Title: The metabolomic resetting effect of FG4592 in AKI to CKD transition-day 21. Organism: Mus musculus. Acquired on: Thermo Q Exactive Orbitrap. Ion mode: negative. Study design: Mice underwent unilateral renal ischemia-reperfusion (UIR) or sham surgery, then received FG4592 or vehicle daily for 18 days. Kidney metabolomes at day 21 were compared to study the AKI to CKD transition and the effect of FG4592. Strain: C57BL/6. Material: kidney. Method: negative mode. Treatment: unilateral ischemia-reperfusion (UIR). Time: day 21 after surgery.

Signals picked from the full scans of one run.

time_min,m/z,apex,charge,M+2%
12.14,132.899,4.4e5,-,-
12.14,137.023,3.5e5,-,-
12.14,125.034,3.3e5,-,-
12.14,132.867,2.0e5,-,-
12.14,149.023,7.2e4,-,-
12.14,118.964,6.6e4,-,-
12.14,533.006,5.3e4,-,-
12.14,147.019,4.8e4,-,-
12.14,163.024,4.7e4,-,-
12.14,404.105,3.6e4,-,-
12.14,176.034,3.5e4,-,-
12.14,179.034,3.4e4,-,-
12.14,249.117,3.6e5,-,-
12.14,128.958,5.3e4,-,-
12.14,140.009,3.8e4,-,-
12.14,152.071,3.5e4,-,-
12.15,136.862,5.8e4,-,-
12.15,165.030,4.5e4,-,-
12.16,124.014,7.1e4,-,-
12.16,180.029,4.3e4,-,-
12.16,143.053,4.1e4,-,-
12.16,145.998,3.5e4,-,-
12.17,118.050,4.4e5,-,-
12.17,390.233,2.3e5,-,-
12.17,141.018,5.9e4,-,-
12.17,285.208,5.7e4,-,-
12.17,552.368,5.7e4,-,-
12.17,172.061,4.4e4,-,-
12.17,239.129,4.3e4,-,-
12.17,168.029,3.5e4,-,-
12.17,529.314,3.4e4,-,-
12.19,392.248,3.8e5,1,-
12.19,404.248,3.6e5,1,-
12.19,272.884,3.3e5,-,-
12.19,608.238,2.4e5,2,-
12.19,217.853,2.3e5,-,-
12.19,294.831,2.1e5,-,-
12.19,323.021,1.9e5,-,-
12.19,229.181,1.5e5,-,-
12.19,473.039,1.5e5,-,-
